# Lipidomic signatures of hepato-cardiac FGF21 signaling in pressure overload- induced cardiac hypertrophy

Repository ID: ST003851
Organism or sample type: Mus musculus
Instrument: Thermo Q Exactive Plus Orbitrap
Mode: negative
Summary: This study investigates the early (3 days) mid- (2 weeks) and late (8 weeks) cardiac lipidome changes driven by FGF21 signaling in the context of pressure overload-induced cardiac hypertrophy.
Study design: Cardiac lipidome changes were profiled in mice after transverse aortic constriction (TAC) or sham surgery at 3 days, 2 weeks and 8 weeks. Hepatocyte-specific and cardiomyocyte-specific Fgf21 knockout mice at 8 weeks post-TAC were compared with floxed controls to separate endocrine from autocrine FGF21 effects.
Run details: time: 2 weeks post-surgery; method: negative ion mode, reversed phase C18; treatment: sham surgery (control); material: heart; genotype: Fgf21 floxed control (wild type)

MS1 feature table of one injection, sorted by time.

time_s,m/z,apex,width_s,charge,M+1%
652,792.5568,1.3e5,20,-,-
652,1131.7306,1.3e5,9,1,83
652,230.9880,6.2e4,9,-,-
653,222.9994,1.1e5,214,-,-
653,319.0027,7.8e4,166,-,-
654,339.0089,1.0e5,149,-,-
654,855.5965,7.5e4,28,-,-
655,230.9881,7.3e4,7,-,-
655,243.9136,6.2e4,40,-,-
656,245.0043,7.9e4,10,-,-
656,869.6124,2.9e5,15,1,32
656,340.8602,6.7e4,24,-,-
658,1235.8012,1.4e5,10,-,-
658,224.9980,6.4e4,222,-,-
659,202.8564,2.4e5,43,-,-
659,427.0213,7.5e4,79,-,-
659,201.9400,7.3e4,98,-,-
659,358.8485,7.1e4,21,-,-
660,804.5778,8.9e4,35,-,-
660,322.7983,8.3e4,26,-,-
661,792.6045,1.5e5,20,-,-
661,334.8245,7.0e4,38,-,-
662,674.5141,2.5e5,13,-,-
662,1236.8044,1.1e5,9,-,-
662,212.9973,9.7e4,10,-,-
662,161.9124,9.0e4,57,-,-
662,245.0043,9.0e4,20,-,-
662,289.0119,7.6e4,76,-,-
662,199.8638,7.5e4,40,-,-
662,230.9881,7.4e4,8,-,-
662,271.0013,6.5e4,52,-,-
662,217.8777,6.4e4,17,-,-
663,256.9065,1.5e5,41,-,-
663,359.8463,1.7e5,37,-,-
663,675.5175,1.2e5,11,-,-
664,349.8173,9.5e4,22,-,-
664,227.9067,6.8e4,36,-,-
665,219.8323,1.1e5,39,-,-
665,216.8455,9.3e4,28,-,-
666,780.5559,2.9e5,14,1,49
666,287.9040,1.7e5,40,-,-
666,894.6251,1.5e5,14,1,54
667,401.8814,2.0e5,22,1,33
667,332.8274,1.9e5,39,-,-
667,456.8333,7.4e4,33,-,-
668,230.9877,7.9e4,10,-,-
670,220.8868,1.8e5,4,-,-
670,222.8839,1.3e5,6,-,-
670,229.8613,9.8e4,41,-,-
670,185.0021,7.3e4,217,-,-
670,876.4873,1.1e5,13,-,-
670,381.0000,6.2e4,59,-,-
671,356.9996,1.0e5,194,-,-
671,200.8506,8.8e4,34,-,-
671,1074.4201,6.6e4,9,-,-
671,212.9974,1.0e5,10,-,-
671,844.5487,8.0e4,12,-,-
672,736.5205,1.9e5,10,1,57
672,611.0343,7.3e4,152,-,-
673,925.4915,2.9e5,12,1,52
673,301.0120,8.9e4,31,-,-
673,877.4897,7.1e4,13,-,-
673,202.8623,6.4e4,41,-,-
673,814.5984,1.8e5,20,-,-
673,803.5807,7.7e4,17,-,-
674,623.5460,2.1e5,9,-,-
674,924.4947,9.1e4,11,-,-
674,417.0172,8.6e4,126,-,-
676,815.6020,8.6e4,20,-,-
676,230.9882,9.2e4,10,-,-
676,559.0217,7.1e4,144,-,-
677,802.5780,1.2e5,11,-,-
678,842.6202,8.6e4,24,-,-
678,399.0267,6.6e4,125,-,-
679,625.0499,7.2e4,123,-,-
679,467.0144,6.6e4,92,-,-
679,312.9923,6.2e4,13,-,-
680,1090.4149,1.1e5,12,1,48
680,245.0036,7.2e4,7,-,-
681,892.4818,2.2e5,11,1,53
681,860.5437,1.3e5,12,1,53
681,940.4873,1.5e5,13,-,-
681,205.0086,7.9e4,201,-,-
681,277.8750,6.9e4,37,-,-
682,931.4567,8.3e4,10,-,-
682,849.4594,7.2e4,14,-,-
682,1089.4158,7.1e4,11,-,-
683,702.5362,1.9e5,14,-,-
683,323.0140,1.4e5,151,-,-
683,917.4857,6.4e4,10,-,-
684,730.5405,1.0e5,21,-,-
684,459.0279,6.2e4,156,-,-
685,255.0061,6.4e4,49,-,-
685,340.9410,8.0e4,43,-,-
686,243.9530,1.2e5,45,-,-
686,207.1383,6.3e4,44,-,-
687,736.5722,9.0e4,12,1,69
687,818.5720,2.5e5,12,1,53
687,866.6295,2.4e5,17,1,53
687,845.6120,2.3e5,16,1,28
688,152.9958,1.0e5,46,-,-
688,230.9882,7.7e4,12,-,-
688,746.5511,6.8e4,16,-,-
689,301.9560,1.4e5,47,-,-
691,901.4799,1.2e5,11,-,-
691,818.5334,1.2e5,10,-,-
691,1048.4046,8.8e4,9,1,67
691,361.0112,6.7e4,8,-,-
691,1047.4060,6.2e4,8,-,-
692,898.4766,1.9e5,12,-,-
692,479.0339,8.0e4,219,-,-
692,445.0321,6.8e4,84,-,-
692,549.0377,6.2e4,87,-,-
693,212.9973,9.2e4,6,-,-
693,633.5585,9.1e4,22,-,-
693,503.0157,6.9e4,108,-,-
693,581.0440,6.3e4,27,-,-
694,889.4455,1.1e5,10,-,-
694,353.0048,8.4e4,54,-,-
694,230.9870,6.8e4,8,-,-
696,884.6311,1.5e5,15,1,26
696,433.0485,6.4e4,145,-,-
696,230.9882,7.9e4,11,-,-
696,807.6413,6.6e4,12,-,-
696,932.6400,6.4e4,11,-,-
697,743.5982,2.0e5,14,1,51
697,793.6006,8.4e4,13,-,-
697,377.0050,6.4e4,44,-,-
699,952.5593,3.0e5,14,1,55
699,951.5605,1.8e5,15,-,-
699,743.6118,1.5e5,15,1,50
699,871.6169,1.2e5,13,-,-
699,622.5423,9.8e4,11,-,-
699,187.9772,9.6e4,25,-,-
699,212.9972,7.9e4,5,-,-
699,695.5048,6.8e4,67,-,-
699,880.4811,6.6e4,6,-,-
700,917.6074,2.2e5,13,1,73
701,878.4925,1.0e5,9,-,-
701,872.6202,7.2e4,14,-,-
701,844.5486,7.1e4,11,-,-
701,915.4613,6.9e4,10,-,-
701,199.0015,6.4e4,13,-,-
702,789.5648,1.4e5,17,-,-
702,820.6196,7.8e4,15,-,-
702,954.5619,6.6e4,13,-,-
703,779.5705,2.3e5,10,-,-
703,527.0153,6.9e4,77,-,-
704,220.8868,1.8e5,7,-,-
704,924.4931,1.1e5,13,-,-
704,962.6796,7.9e4,11,-,-
705,802.5777,1.2e5,15,-,-
705,212.9973,8.5e4,5,-,-
709,245.0042,6.9e4,7,-,-
709,212.9972,8.3e4,5,-,-
710,230.9881,7.7e4,3,-,-
711,920.5704,7.1e4,16,-,-
711,198.8636,1.7e5,23,-,-
711,955.5227,1.3e5,15,1,65
711,371.0152,9.3e4,236,-,-
712,202.8564,9.7e4,21,-,-
712,178.9767,7.5e4,93,-,-
713,809.6022,1.6e5,14,-,-
713,623.0345,6.4e4,59,-,-
714,702.5455,2.6e5,17,1,44
714,314.8610,1.1e5,30,-,-
714,230.9880,6.4e4,6,-,-
715,199.8502,1.4e5,14,-,-
715,343.8534,1.4e5,45,-,-
715,397.0111,6.9e4,148,-,-
715,954.5241,8.5e4,14,-,-
715,794.5733,8.3e4,10,1,51
716,215.8453,2.3e5,18,-,-
716,212.9972,8.3e4,6,-,-
716,287.9039,1.2e5,16,-,-
716,358.8484,7.3e4,17,-,-
716,255.0262,7.0e4,123,-,-
716,298.8658,6.5e4,98,-,-
717,341.8580,2.9e5,65,-,-
717,332.8274,1.7e5,17,-,-
717,359.8462,1.3e5,14,-,-
717,301.9560,1.0e5,19,-,-
717,229.8612,6.5e4,20,-,-
718,431.0328,7.0e4,94,-,-
718,259.9011,1.2e5,23,-,-
718,245.0042,8.6e4,9,-,-
719,818.5720,1.9e5,20,1,60
720,331.0031,7.9e4,124,-,-
721,401.0058,9.1e4,99,-,-
721,212.9972,7.5e4,5,-,-
721,389.0060,7.3e4,168,-,-
722,421.0121,7.2e4,157,-,-
722,356.9082,7.0e4,63,-,-
723,173.9251,9.8e4,79,-,-
723,245.0040,8.5e4,5,-,-
724,327.0079,6.8e4,23,-,-
725,874.4766,8.9e4,15,-,-
725,253.0104,6.2e4,36,-,-
726,852.4862,6.2e4,10,-,-
726,826.4710,1.9e5,12,1,53
727,164.9957,7.8e4,161,-,-
728,877.4788,7.7e4,10,-,-
728,901.4908,8.9e4,14,-,-
729,212.9973,9.8e4,9,-,-
729,363.0095,7.2e4,65,-,-
729,340.8601,1.2e5,48,-,-
731,173.0020,6.5e4,41,-,-
731,982.5398,1.6e5,28,1,45
731,836.6204,6.9e4,24,-,-
732,583.0399,7.3e4,78,-,-
733,947.5889,1.0e5,21,-,-
733,981.5383,2.7e5,30,-,-
733,756.5560,1.8e5,15,1,57
734,900.5963,1.1e5,25,-,-
734,772.5877,8.6e4,26,1,65
735,946.5858,1.5e5,28,-,-
735,822.5807,8.2e4,21,-,-
735,212.9972,8.0e4,9,-,-
735,978.5749,6.5e4,18,-,-
736,790.5668,9.7e4,13,-,-
736,593.0438,7.7e4,225,-,-
736,274.9961,6.2e4,155,-,-
737,223.0195,7.7e4,124,-,-
737,215.0130,6.6e4,168,-,-
737,927.5066,6.2e4,16,-,-
738,980.5397,1.5e5,28,-,-
738,200.1185,1.2e5,149,-,-
738,220.8868,2.0e5,4,-,-
739,222.8839,1.3e5,4,-,-
739,543.0466,7.8e4,286,-,-
740,273.0170,1.3e5,152,-,-
740,230.9880,9.1e4,26,-,-
740,395.0154,7.2e4,126,-,-
740,513.0361,6.4e4,149,-,-
741,722.5256,1.2e5,11,-,-
741,419.0329,1.0e5,121,-,-
741,541.0311,6.6e4,125,-,-
741,212.9972,9.6e4,4,-,-
741,664.4624,8.7e4,12,-,-
742,284.9971,8.3e4,324,-,-
742,600.5138,1.4e5,11,1,42
742,152.9957,1.0e5,69,-,-
742,207.0043,7.5e4,166,-,-
742,377.0050,6.7e4,51,-,-
742,272.9971,6.6e4,39,-,-
742,475.0221,6.5e4,36,-,-
743,187.1060,8.1e4,163,-,-
744,180.9724,8.2e4,26,-,-
744,298.9964,7.9e4,232,-,-
744,545.0429,6.7e4,84,-,-
744,726.5261,2.3e5,12,1,24
744,493.0129,6.7e4,31,-,-
744,517.0311,6.5e4,65,-,-
745,212.9973,9.5e4,6,-,-
745,238.9946,8.2e4,96,-,-
745,331.8295,6.3e4,43,-,-
746,768.5565,1.3e5,12,1,48
747,636.5582,7.5e4,11,-,-
747,1234.7394,6.4e4,28,-,-
749,353.0246,8.2e4,77,-,-
749,210.9161,6.9e4,41,-,-
750,206.9719,9.5e4,82,-,-
751,1233.7362,9.4e4,26,-,-
751,212.9972,8.0e4,3,-,-
752,332.8274,2.0e5,42,-,-
752,324.7954,7.6e4,36,-,-
752,336.9935,6.7e4,159,-,-
753,359.8462,1.5e5,42,-,-
753,321.0184,8.2e4,110,-,-
753,281.0057,7.4e4,226,-,-
754,322.7983,9.0e4,32,-,-
755,216.8455,8.3e4,32,-,-
755,283.7818,8.0e4,26,-,-
755,334.8244,6.8e4,38,-,-
755,882.6248,1.9e5,20,1,68
755,301.9560,1.6e5,29,-,-
755,456.8332,8.2e4,35,-,-
756,349.8173,1.2e5,32,-,-
756,200.8506,9.7e4,26,-,-
756,402.8815,8.8e4,29,-,-
756,230.9883,8.2e4,30,-,-
757,245.0043,9.0e4,19,-,-
757,340.9410,7.0e4,31,-,-
757,358.8484,9.1e4,38,-,-
757,212.9974,9.1e4,15,-,-
758,222.8839,1.2e5,5,-,-
760,804.5828,6.6e4,18,-,-
762,877.4908,7.7e4,17,-,-
763,229.8613,1.2e5,33,-,-
763,277.8749,7.2e4,38,-,-
763,720.5470,1.3e5,11,-,-
764,802.5773,1.7e5,15,1,75
765,908.6406,8.1e4,28,1,79
765,219.8323,1.3e5,30,-,-
766,324.8948,6.8e4,27,-,-
767,401.8813,2.6e5,28,-,-
767,287.9039,1.7e5,35,-,-
770,446.8044,6.9e4,29,-,-
770,243.9530,1.2e5,39,-,-
770,260.8991,9.1e4,34,-,-
771,403.0215,7.8e4,111,-,-
774,778.5664,1.3e5,14,-,-
774,202.8564,3.0e5,31,-,-
774,245.0043,8.3e4,21,-,-
774,183.9162,7.2e4,37,-,-
774,244.9170,6.7e4,32,-,-
774,157.8998,6.5e4,23,-,-
775,256.9065,1.8e5,31,-,-
775,368.9997,9.4e4,189,-,-
775,190.8583,8.4e4,22,-,-
775,288.9919,6.3e4,22,-,-
776,202.9929,1.1e5,95,-,-
776,717.4416,8.5e4,11,-,-
776,289.0119,8.3e4,23,-,-
776,227.9066,8.3e4,36,-,-
776,609.0385,7.2e4,64,-,-
776,199.8638,6.9e4,27,-,-
776,415.0019,6.8e4,18,-,-
776,373.0110,1.5e5,162,-,-
776,246.9999,1.4e5,149,-,-
776,161.9124,1.1e5,23,-,-
776,383.0155,1.1e5,170,-,-
776,217.8777,1.0e5,28,-,-
776,308.9982,9.5e4,37,-,-
776,224.9951,8.7e4,136,-,-
776,279.0065,7.6e4,142,-,-
776,565.0121,7.4e4,24,-,-
776,467.0339,7.1e4,137,-,-
776,234.9833,7.0e4,151,-,-
776,399.0104,6.9e4,78,-,-
776,477.0183,6.7e4,148,-,-
777,250.9948,1.3e5,153,-,-
777,244.8971,1.3e5,29,-,-
777,303.0075,7.5e4,30,-,-
777,569.0241,7.4e4,26,-,-
777,590.5538,6.3e4,8,-,-
778,800.6270,2.7e5,10,1,57
778,626.5293,2.1e5,8,1,46
778,704.5459,1.9e5,7,1,47
778,914.6048,1.4e5,9,1,68
778,243.8992,1.2e5,18,-,-
778,335.0142,8.0e4,147,-,-
778,264.9910,7.7e4,162,-,-
778,190.9928,6.8e4,180,-,-
778,348.9935,6.2e4,85,-,-
778,690.4779,1.7e5,7,1,55
778,748.5413,1.2e5,8,-,-
778,214.9931,9.4e4,161,-,-
778,529.0308,8.4e4,76,-,-
778,451.0027,7.6e4,107,-,-
778,483.0089,7.4e4,193,-,-
778,193.0861,7.0e4,59,-,-
778,471.0089,6.5e4,149,-,-
779,413.0060,7.8e4,192,-,-
779,255.0061,7.5e4,96,-,-
779,365.0048,6.5e4,41,-,-
780,662.5741,1.4e5,7,1,38
780,212.9972,1.0e5,6,-,-
780,842.6290,8.3e4,16,-,-
780,230.9880,8.2e4,6,-,-
780,633.0373,7.0e4,156,-,-
780,575.0530,6.2e4,78,-,-
781,561.0372,8.6e4,191,-,-
781,557.0254,7.1e4,84,-,-
781,252.9906,7.1e4,183,-,-
781,217.0088,7.0e4,153,-,-
781,367.0042,6.8e4,70,-,-
781,527.0152,6.5e4,34,-,-
781,218.9880,1.6e5,149,-,-
781,714.5454,1.1e5,8,-,-
781,305.0033,8.6e4,114,-,-
781,883.6277,7.5e4,8,-,-
782,884.6405,2.7e5,13,1,46
782,221.0037,6.7e4,100,-,-
782,675.0471,6.6e4,16,-,-
782,856.6644,6.5e4,10,-,-
783,844.4813,2.4e5,7,1,57
783,890.6294,1.4e5,9,1,69
783,892.4872,1.4e5,9,-,-
783,499.0209,6.3e4,99,-,-
783,698.5505,1.5e5,6,1,49
783,812.5437,1.2e5,6,-,-
783,347.0139,7.3e4,137,-,-
783,307.0025,7.1e4,149,-,-
783,531.0270,6.4e4,138,-,-
784,295.0015,8.2e4,45,-,-
784,435.0079,7.7e4,47,-,-
784,327.0079,6.8e4,42,-,-
785,1381.8584,1.9e5,5,1,74
785,473.2829,1.5e5,21,-,-
785,162.9976,9.2e4,150,-,-
785,866.5931,8.7e4,17,-,-
786,369.0360,9.2e4,120,-,-
786,230.9870,7.7e4,19,-,-
787,878.5931,2.8e5,26,-,-
787,790.5770,2.2e5,5,1,54
787,1355.8425,1.9e5,4,-,-
787,804.5941,1.6e5,5,1,59
788,966.5749,2.9e5,5,1,46
788,931.6231,2.3e5,6,1,64
